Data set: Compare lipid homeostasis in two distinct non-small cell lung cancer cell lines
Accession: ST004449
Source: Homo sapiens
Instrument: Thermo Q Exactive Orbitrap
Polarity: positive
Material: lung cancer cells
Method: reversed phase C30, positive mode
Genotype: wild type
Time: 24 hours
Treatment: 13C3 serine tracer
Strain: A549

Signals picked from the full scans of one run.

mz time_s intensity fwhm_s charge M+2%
770.5095 962 3.1e5 19 - -
798.5369 963 4.4e5 9 1 46
381.3147 963 1.9e5 7 - -
582.5453 964 2.0e5 16 - -
890.5448 964 1.9e5 19 - -
672.5264 964 1.7e5 60 - -
767.6765 968 6.5e5 16 1 16
695.5485 968 2.4e5 9 - -
772.5116 968 1.9e5 14 - -
719.6760 968 1.8e5 12 - -
734.6675 969 6.4e5 56 - -
392.2639 969 2.3e5 15 - -
478.3163 969 1.8e5 29 - -
771.5131 969 1.7e5 19 - -
851.6221 969 7.2e5 17 1 -
683.6838 969 3.9e5 17 - -
401.3524 969 2.3e5 9 - -
553.3906 969 2.1e5 9 - -
687.5438 969 2.0e5 14 - -
808.6067 970 5.7e5 8 1 -
796.5232 970 4.1e5 17 - -
619.6136 970 2.9e5 10 - -
674.6192 970 2.3e5 11 - -
358.3101 971 3.3e5 7 - -
896.6134 971 3.2e5 9 - -
982.8905 971 3.2e5 7 - -
846.6519 971 1.9e5 61 - -
695.6697 971 1.7e5 5 - -
719.5696 972 3.3e5 10 1 -
520.4359 973 6.4e5 9 1 -
640.6326 973 3.5e5 12 - -
737.5805 974 2.3e5 11 - -
798.5652 975 3.8e5 9 1 -
831.6526 975 1.7e5 17 - -
569.3844 976 2.0e5 6 1 -
863.6562 977 3.2e5 28 - -
647.6460 977 1.8e5 9 - -
924.2704 978 6.0e5 9 1 78
564.4292 978 5.0e5 8 1 -
953.3022 978 4.5e5 8 1 43
952.3025 978 3.6e5 8 - -
824.5548 979 2.7e5 19 - -
760.2007 979 2.0e5 9 - -
771.7080 979 1.7e5 46 - -
719.6218 980 3.2e5 140 - -
788.6094 980 1.7e5 34 - -
802.5953 981 9.0e5 19 1 24
810.5405 981 5.2e5 15 1 -
862.6529 981 4.4e5 30 - -
554.2646 981 2.7e5 9 - -
1044.9281 981 2.1e5 8 - -
714.6872 982 3.0e5 43 - -
706.5282 983 1.8e5 16 - -
706.5933 985 2.2e5 15 - -
645.6288 986 5.7e5 31 - -
858.6200 986 5.1e5 13 1 -
498.4709 986 2.3e5 17 - -
756.6977 987 3.4e5 25 - -
822.5298 987 3.2e5 8 1 -
708.6971 987 2.9e5 14 - -
677.5596 987 2.2e5 6 - -
705.5906 987 4.4e5 16 - -
760.5479 987 3.2e5 11 - -
727.6491 987 2.0e5 22 - -
793.6926 987 1.8e5 27 1 -
734.5324 987 1.8e5 18 - -
730.5398 988 6.6e5 26 1 -
845.5395 988 1.8e5 21 1 -
513.5372 989 4.3e5 9 1 -
854.6451 989 2.6e5 9 - -
900.7111 989 2.3e5 8 1 -
853.6359 990 2.2e5 11 - -
740.5771 990 1.8e5 9 - -
494.5658 991 3.0e5 8 1 -
287.2149 991 2.0e5 38 - -
623.3863 992 7.1e5 8 1 -
798.5396 992 3.6e5 14 1 -
717.5564 992 2.3e5 9 - -
1240.8241 994 4.8e5 6 1 37
1268.8559 994 7.8e5 7 1 40
368.3886 995 8.4e5 9 1 -
689.5594 996 6.9e5 10 1 -
816.7200 996 1.9e5 14 - -
813.5600 998 2.3e5 29 - -
696.5232 999 3.1e5 8 1 -
653.5974 999 2.0e5 15 - -
659.5273 999 2.0e5 9 - -
617.4815 1000 2.8e5 7 1 -
645.5121 1000 2.2e5 8 - -
692.5225 1001 6.6e5 11 1 -
269.2474 1001 5.2e5 9 1 -
823.5329 1002 2.1e5 9 - -
820.6062 1002 1.9e5 29 - -
651.6403 1003 8.9e5 17 - -
471.4198 1003 2.6e5 6 - -
411.3623 1003 2.2e5 9 1 -
792.5308 1003 1.8e5 30 - -
610.4269 1004 2.4e5 8 - -
565.3690 1004 2.3e5 8 - -
820.5261 1005 5.4e5 11 1 -
575.4553 1005 2.3e5 11 1 -
576.5351 1005 2.0e5 8 - -
652.6433 1006 3.7e5 16 - -
283.2631 1006 1.9e5 14 - -
723.5432 1007 6.7e5 10 1 39
786.5565 1007 1.9e5 9 - -
700.6076 1008 8.3e5 55 - -
790.5942 1008 4.3e5 17 1 -
738.6572 1008 2.3e5 6 - -
271.3122 1008 1.8e5 5 - -
513.5373 1009 6.1e5 7 1 -
481.4726 1009 3.7e5 17 - -
493.4729 1009 2.0e5 51 - -
824.5560 1009 1.8e5 24 - -
531.5476 1010 3.5e5 7 1 -
674.5850 1010 2.6e5 6 - -
624.4177 1010 1.9e5 6 - -
755.7420 1010 1.8e5 17 - -
326.2621 1010 1.7e5 28 - -
713.6558 1011 6.4e5 32 - -
692.5935 1011 4.3e5 8 - -
714.5766 1011 3.4e5 6 - -
922.5261 1011 3.3e5 15 1 110
389.0646 1011 3.2e5 35 - -
383.3307 1011 2.4e5 7 - -
705.5711 1011 2.3e5 7 - -
664.4561 1011 1.8e5 16 - -
497.4676 1011 5.6e5 191 - -
708.5117 1011 3.9e5 45 - -
766.5140 1011 3.8e5 38 1 -
646.6333 1011 2.8e5 15 - -
610.5768 1011 2.2e5 8 - -
327.0778 1011 2.0e5 7 - -
1199.7746 1012 5.8e5 7 1 -
739.5982 1012 3.9e5 29 - -
1245.7785 1012 2.9e5 7 1 -
225.1961 1012 2.4e5 36 - -
385.3462 1012 1.8e5 10 - -
638.4336 1012 1.8e5 7 - -
1268.8550 1013 4.7e5 9 1 60
870.5174 1013 2.0e5 20 - -
1240.8242 1014 8.7e5 8 1 39
1215.7480 1014 4.7e5 8 1 43
705.5914 1014 1.9e5 9 - -
691.5852 1014 1.9e5 12 - -
517.2561 1014 1.8e5 19 - -
985.8821 1015 7.2e5 38 1 -
526.2930 1015 2.4e5 14 - -
641.5911 1015 2.4e5 16 - -
420.2954 1016 1.9e5 39 - -
1026.3216 1017 3.3e5 7 - -
998.2901 1018 7.1e5 5 1 70
963.9067 1018 7.1e5 32 1 -
1027.3215 1018 4.1e5 8 1 50
828.5071 1019 7.4e5 7 1 68
718.5373 1019 5.9e5 16 1 -
820.5259 1019 5.2e5 7 - -
371.0541 1019 4.8e5 53 - -
822.5320 1019 4.3e5 8 1 -
784.5492 1019 3.6e5 6 1 -
403.3122 1019 2.9e5 8 - -
546.2849 1019 2.4e5 25 - -
1044.9269 1020 7.5e5 5 1 -
773.7247 1020 6.6e5 9 - -
820.5255 1023 4.9e5 5 - -
986.8852 1023 3.6e5 4 - -
541.3351 1023 3.0e5 5 - -
979.9011 1023 2.3e5 10 - -
764.6783 1023 2.1e5 4 - -
642.3067 1024 6.0e5 6 - -
791.7335 1024 3.5e5 9 - -
392.2638 1024 2.2e5 9 - -
859.6833 1024 2.1e5 4 - -
492.4542 1024 2.0e5 11 - -
715.6906 1024 1.9e5 5 - -
452.2769 1024 1.8e5 5 - -
341.3043 1024 1.7e5 4 - -
798.5391 1025 7.1e5 14 - -
639.6312 1025 4.7e5 9 - -
739.5979 1025 3.1e5 8 - -
279.0929 1025 2.8e5 6 - -
756.5513 1025 2.0e5 6 - -
253.0777 1025 1.8e5 17 - -
371.2043 1025 1.7e5 8 - -
367.3354 1026 8.7e5 9 - -
226.2528 1026 8.3e5 8 1 -
759.6734 1026 7.6e5 6 - -
640.5853 1026 5.5e5 25 - -
436.3416 1026 4.7e5 9 - -
705.6326 1026 4.4e5 20 - -
862.5720 1026 3.9e5 5 - -
762.7010 1026 3.8e5 8 - -
416.3729 1026 3.8e5 13 - -
389.0643 1026 3.2e5 8 - -
805.4918 1026 3.2e5 6 - -
709.5155 1026 2.7e5 6 - -
287.2145 1026 2.0e5 5 - -
757.5521 1026 1.9e5 5 - -
829.5116 1027 3.4e5 9 - -
596.3105 1027 3.3e5 11 - -
